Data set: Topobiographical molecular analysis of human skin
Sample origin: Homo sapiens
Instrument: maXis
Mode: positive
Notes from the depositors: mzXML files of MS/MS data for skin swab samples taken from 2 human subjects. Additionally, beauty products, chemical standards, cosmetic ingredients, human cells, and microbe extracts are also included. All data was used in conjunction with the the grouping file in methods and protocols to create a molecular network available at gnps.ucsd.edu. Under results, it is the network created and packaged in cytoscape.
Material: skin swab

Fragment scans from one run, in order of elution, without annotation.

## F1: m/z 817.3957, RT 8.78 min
strong (>30%): 365.1336 817.3979
medium (5-30%): 177.0884 344.1474 365.2094 366.1357 423.2002 429.3048 439.9361 441.2112 455.3163 471.3088 815.5594 815.5767

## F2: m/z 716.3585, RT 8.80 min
strong (>30%): 177.0896 377.1939
medium (5-30%): 105.0317 111.0430 123.0435 178.0922 261.1140 283.2611 378.1921 577.2945 713.3728 713.5138 714.5389 716.3679

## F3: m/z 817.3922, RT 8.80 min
strong (>30%): 365.1345 366.1374 817.4000
medium (5-30%): 105.0314 129.0496 175.0154 283.1494 315.1771 335.1983 455.3251 487.3019 577.3032 814.6296 815.5573

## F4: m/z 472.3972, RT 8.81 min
strong (>30%): 175.0142
medium (5-30%): 92.0490 121.0994 125.0594 143.0676 176.0194 193.0243 194.0336 295.2922 315.1691 316.1762 437.3566 455.3217 455.3501

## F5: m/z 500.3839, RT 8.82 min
strong (>30%): 175.0151
medium (5-30%): 129.0112 129.0541 176.0164 177.0901 194.0336 240.0973 315.1697 316.1740 377.1898 391.1977 455.3279 456.3274 465.3807

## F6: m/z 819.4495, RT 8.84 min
strong (>30%): 365.1334 817.3978
medium (5-30%): 366.1381 367.1385 599.2831
weak (<5%): 141.1122 177.0894 201.1093 243.0993 249.1413 577.3054 695.3656 815.5595 817.5705

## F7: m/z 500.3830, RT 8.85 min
strong (>30%): 175.0155 315.1721
medium (5-30%): 124.0800 141.1677 176.0188 177.0895 178.0929 193.0236 209.1528 316.1764 317.1805 377.1909 455.3290 456.3281

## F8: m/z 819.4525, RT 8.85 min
strong (>30%): 365.1342 817.3990
medium (5-30%): 366.1359 367.1427 817.5554
weak (<5%): 96.0847 105.0299 175.0136 177.0922 213.1081 441.2000 506.3875 801.5522 815.6191

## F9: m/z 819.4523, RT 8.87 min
strong (>30%): 365.1337 817.3979
medium (5-30%): 366.1385 367.1413 816.6184
weak (<5%): 105.0343 196.9944 201.1074 338.0912 364.3816 497.2484 545.2392 801.4609 817.5864

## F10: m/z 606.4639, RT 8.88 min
strong (>30%): 606.4669
medium (5-30%): 115.1107 173.1527 279.1928 289.2338 423.3622 495.2914 597.9506 598.4528 598.9597 599.4535 600.4252 600.9340 603.4578

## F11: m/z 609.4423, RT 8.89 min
strong (>30%): 423.3597 606.4692 606.9680 607.4161 609.4453
medium (5-30%): 115.1107 117.0895 173.1522 233.1718 424.3620 495.2926 595.3036 597.9478 598.4515

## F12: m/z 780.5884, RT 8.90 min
strong (>30%): 365.1346 780.5930
medium (5-30%): 115.1092 117.0881 173.1511 231.1978 289.2371 311.2293 388.2834 497.3014 777.5701 778.0228 778.5916 778.6388

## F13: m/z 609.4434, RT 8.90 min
strong (>30%): 597.9494 598.4510 606.4675 606.9677 607.4635 609.4468
medium (5-30%): 117.0893 173.1512 231.1947 269.7183 598.9538 600.4353 600.9321 607.4194

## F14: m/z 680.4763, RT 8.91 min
strong (>30%): 327.0740 365.1326 383.1370 439.2018 495.2629 663.4523 664.4570
medium (5-30%): 283.2608 337.0997 366.1414 384.1432 440.2010 607.3801 665.4598

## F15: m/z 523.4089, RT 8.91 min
strong (>30%): 383.2527 521.2120
medium (5-30%): 101.0965 141.1604 145.1205 177.0905 243.0958 255.2625 258.1219 384.2518 385.1204 480.3215 521.3569 523.4088

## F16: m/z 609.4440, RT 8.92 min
strong (>30%): 606.4672 606.9678 607.4675 609.4431
medium (5-30%): 115.1103 173.1510 174.1568 177.0880 231.1929 597.9539 598.4528 600.4331 600.9352 601.4293

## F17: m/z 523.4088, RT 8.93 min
strong (>30%): 383.2534 521.2142 523.4117
medium (5-30%): 105.0310 145.1244 243.0975 253.1799 384.2537 520.4189
weak (<5%): 173.1485 229.1531 235.1692 239.1402 418.0916

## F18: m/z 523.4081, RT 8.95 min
strong (>30%): 243.0987 383.2560 521.2133 523.4093
medium (5-30%): 98.9851 105.0323 145.0993 145.1209 146.1230 384.2561 480.3872 508.4363 521.3726 521.4160

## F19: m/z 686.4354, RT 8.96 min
strong (>30%): 686.4370
medium (5-30%): 145.0969 255.2330 264.1815 295.2291 377.3205 384.1381 385.1453 403.2318 440.1989 441.1963 665.4697 666.4526 683.4711

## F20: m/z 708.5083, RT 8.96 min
strong (>30%): 365.1348 383.1362 439.2010 663.4509 708.5123
medium (5-30%): 327.0729 328.0792 366.1362 367.1374 384.1385 440.2083 495.2595 607.3850 664.4568

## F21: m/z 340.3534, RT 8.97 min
strong (>30%): 340.3534
medium (5-30%): 105.0321 163.0730 338.1032
weak (<5%): 205.1272 338.2009 338.3564

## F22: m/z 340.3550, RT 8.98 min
strong (>30%): 163.0746 340.3560
medium (5-30%): 105.0333 338.1068
weak (<5%): 116.1089 134.0848 136.0859 164.0723 211.1448 239.1558 260.1352 280.0967 305.2190 338.3408

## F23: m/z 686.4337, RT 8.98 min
strong (>30%): 157.1211 665.4611 683.5268 686.4410
medium (5-30%): 97.0675 264.1754 309.2695 330.0894 401.2271 403.2475 427.2790 441.2086 684.0277 684.4932

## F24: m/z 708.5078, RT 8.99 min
strong (>30%): 365.1342 383.1412 439.2033 663.4515 708.5140
medium (5-30%): 167.1041 252.0478 327.0782 328.0790 366.1397 384.1468 440.2072 495.2640 664.4511

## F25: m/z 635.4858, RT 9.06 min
strong (>30%): 635.4843
medium (5-30%): 115.1102 173.1535 243.1745 283.2604 626.9749 627.4745 627.9751 629.4561 632.5806 633.4077 633.4713 633.5190 633.5816

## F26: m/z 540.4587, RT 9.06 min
strong (>30%): 151.0733 221.1519 239.1612
medium (5-30%): 95.0839 97.0655 105.0670 109.0615 135.1148 139.0732 145.1012 163.1105 203.1400 204.1413 222.1563

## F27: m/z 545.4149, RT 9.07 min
strong (>30%): 545.4134
medium (5-30%): 543.3708
weak (<5%): 93.0685 121.0985 136.1183 152.0810 222.1587 233.1499 261.1434 262.1913 269.2042 418.8156 542.4271 543.4323

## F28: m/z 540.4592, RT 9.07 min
strong (>30%): 109.0631 151.0732 163.1093 221.1530 239.1631
medium (5-30%): 105.0691 110.0654 121.1018 146.1025 152.0776 155.1010 181.1190 203.1386 222.1560

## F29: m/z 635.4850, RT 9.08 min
strong (>30%): 635.4863
medium (5-30%): 115.1114 117.0870 173.1530 175.1304 269.7202 283.2595 284.2653 626.9780 627.4758 632.5778 632.8371 633.4460 633.5799

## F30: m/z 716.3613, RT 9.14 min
strong (>30%): 105.0324 177.0898 377.1936 716.3624
medium (5-30%): 123.0425 178.0911 366.1296 378.1913 505.2359 577.3042 578.3075 699.3233 713.3711 714.3721

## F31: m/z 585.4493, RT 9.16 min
strong (>30%): 411.3604
medium (5-30%): 173.1530 214.1601 283.2639 284.2647 293.2046 393.3538 397.3428 412.3588 413.3629 549.4367 564.5268 583.4307 585.4441

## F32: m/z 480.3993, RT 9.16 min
strong (>30%): 161.0954 179.1055
medium (5-30%): 105.0667 111.0434 121.0617 121.1049 133.1022 141.1173 146.0717 177.0887 180.1083 436.3628 465.3812 478.3103

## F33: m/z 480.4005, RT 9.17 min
strong (>30%): 179.1057
medium (5-30%): 105.0683 111.0421 121.0601 133.0994 134.1069 135.0827 135.1128 141.1110 143.0841 161.0969 175.0147 180.1083 435.3777

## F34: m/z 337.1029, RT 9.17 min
strong (>30%): 337.1039
medium (5-30%): 335.1783 335.2225
weak (<5%): 105.0363 133.0990 159.1114 251.1270 291.1984 335.1259

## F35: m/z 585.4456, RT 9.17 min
strong (>30%): 411.3617 412.3628
medium (5-30%): 123.1163 133.0983 229.1634 277.1808 293.2056 295.1875 296.1948 313.2285 317.1757 413.3668 566.5409 583.4372

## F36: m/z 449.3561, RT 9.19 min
strong (>30%): 449.3592
medium (5-30%): 149.0227 151.1093 161.0735 184.8779 239.1527 302.8270 311.2821 365.1339 366.1312 399.2591 447.3627
weak (<5%): 197.2234 433.2065

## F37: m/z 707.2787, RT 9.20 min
strong (>30%): 365.1347
medium (5-30%): 111.0432 129.0542 133.1012 228.1731 310.2839 311.2885 361.2339 363.2291 366.1351 379.2444 703.6403 704.6279 705.4902

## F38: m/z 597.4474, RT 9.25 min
strong (>30%): 411.3591
medium (5-30%): 111.0431 167.1039 173.1302 177.0908 213.1427 274.1820 277.1727 293.1693 295.1920 412.3659 413.3697 423.3617 594.5219

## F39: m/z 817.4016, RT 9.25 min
strong (>30%): 817.3942
medium (5-30%): 129.0525 177.0872 215.1260 327.2516 365.1314 366.1380 429.2438 813.5823 814.5580 814.5992 814.6327 815.0830 815.6120

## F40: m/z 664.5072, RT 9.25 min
strong (>30%): 664.5037
medium (5-30%): 115.1092 377.2270 551.3410 644.4735 655.9984 656.4847 656.9873 658.4720 661.4561 661.4722 661.5045 662.1780 662.4928

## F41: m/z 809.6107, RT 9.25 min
strong (>30%): 177.0890 201.1081 283.2606 809.6127
medium (5-30%): 117.0889 173.1487 183.0978 233.1756 284.2637 365.1331 401.2141 577.2990 805.6457 807.5761

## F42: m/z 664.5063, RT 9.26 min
strong (>30%): 664.5083
medium (5-30%): 115.1107 117.0879 173.1510 329.2554 655.9962 656.4912 658.4755 661.4604 661.4782 661.5303 662.4577 662.5099 662.5909

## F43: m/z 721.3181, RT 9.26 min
strong (>30%): 721.3171
medium (5-30%): 105.0330 177.0894
weak (<5%): 137.0640 173.1521 178.0949 283.2592 284.2609 377.1941 377.2312 600.2750 718.3639 719.4947 719.5314

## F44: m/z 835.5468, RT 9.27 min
strong (>30%): 835.5554
medium (5-30%): 173.1595 309.2750 469.3094 495.2905 521.4089 565.3703 709.4171 764.5610 765.5673 788.4224 832.6184 833.3697 833.6099

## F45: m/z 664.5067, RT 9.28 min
strong (>30%): 664.5094
medium (5-30%): 173.1514 655.9958 656.4953
weak (<5%): 115.1098 117.0887 175.1348 298.7396 299.2477 656.9991 657.4927 658.4708 658.9805 661.4861

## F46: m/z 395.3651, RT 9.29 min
strong (>30%): 395.3640
medium (5-30%): 105.0688 111.1186 115.0529 119.0856 133.0983 145.0991 148.1204 159.1170 177.0878 195.1174 255.2089 301.2833 377.1808

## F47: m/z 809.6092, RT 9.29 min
strong (>30%): 283.2613 809.6136
medium (5-30%): 117.0902 173.1514 177.0898 201.1114 231.1954 273.1676 284.2628 377.1927 401.2168 601.3148 801.5998 806.6467

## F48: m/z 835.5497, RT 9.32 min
strong (>30%): 835.5502
medium (5-30%): 309.2768 709.4172 710.4160 831.6042 833.5576 833.5860 833.6445
weak (<5%): 491.4097 493.3368 495.2873 509.3071 510.2956 563.3501

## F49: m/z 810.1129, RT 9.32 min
strong (>30%): 283.2613 810.1156
medium (5-30%): 115.1111 117.0892 201.1080 231.1965 233.1699 284.2686 365.1367 371.2222 377.1913 401.2161 807.5332 807.6122

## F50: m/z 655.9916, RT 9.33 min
strong (>30%): 115.1113 173.1517 269.7163 298.7408 309.2755 401.2260 652.5134 653.5174 655.9980
medium (5-30%): 117.0908 125.1319 338.1076 356.7834 386.3047

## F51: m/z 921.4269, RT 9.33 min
strong (>30%): 921.4240
medium (5-30%): 105.0311 177.0891 229.9246 250.9092 309.2727 321.9263 545.2385 545.9489 599.2856 677.9723 789.9935 799.3800 918.4709

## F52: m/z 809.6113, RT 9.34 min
strong (>30%): 283.2628 809.6124
medium (5-30%): 173.1510 174.1559 177.0890 201.1107 231.1923 233.1718 284.2645 365.1332 366.1359 377.1917 401.2148 807.5363

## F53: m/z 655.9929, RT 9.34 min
strong (>30%): 173.1513 269.7107 307.2605 309.2762 411.3568 653.5103 655.9952
medium (5-30%): 298.7355 347.2786 379.2453 380.2524 401.2301 403.2364 654.0142

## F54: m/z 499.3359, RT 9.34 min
strong (>30%): 499.3432
medium (5-30%): 105.0300 106.0350 133.0989 175.0158 177.0893 178.0938 195.1292 197.1646 283.1728 315.1719 405.0279 455.3360 465.3637

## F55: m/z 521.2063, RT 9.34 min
strong (>30%): 521.2122
medium (5-30%): 105.0334 323.2874
weak (<5%): 98.9827 109.0658 151.0701 157.0142 163.0746 176.9891 178.0946 179.0944 185.1158 221.1553 252.0539

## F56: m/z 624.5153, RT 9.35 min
strong (>30%): 277.1804 295.1878 306.2167 621.4418 622.4435 624.5148
medium (5-30%): 97.0616 193.1205 233.1773 239.1636 259.1668 293.1775 305.2119 621.3121

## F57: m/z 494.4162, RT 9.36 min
strong (>30%): 133.1007 175.1097 193.1208
medium (5-30%): 99.0411 105.0342 105.0677 142.0774 147.1152 157.0975 163.0753 194.1250 297.2761 298.2803 455.2999

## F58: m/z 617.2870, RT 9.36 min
strong (>30%): 617.2910
medium (5-30%): 101.0558 105.0317 177.0917 283.2643 309.2758 395.3769 411.3648 601.3248 615.4551
weak (<5%): 111.0426 201.1107 377.1913 602.3139

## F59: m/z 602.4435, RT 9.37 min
strong (>30%): 411.3597 412.3643
medium (5-30%): 97.1007 107.0861 317.1709 318.1818 365.1319 413.3695 602.4435
weak (<5%): 95.0836 107.0487 164.1537 173.1301 345.2054

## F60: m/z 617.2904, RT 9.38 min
strong (>30%): 617.2918
medium (5-30%): 111.0436 177.0902 227.2018 231.1921 601.3155
weak (<5%): 105.0322 107.0426 201.1080 269.7198 377.1863 411.3556 412.3672 605.1581
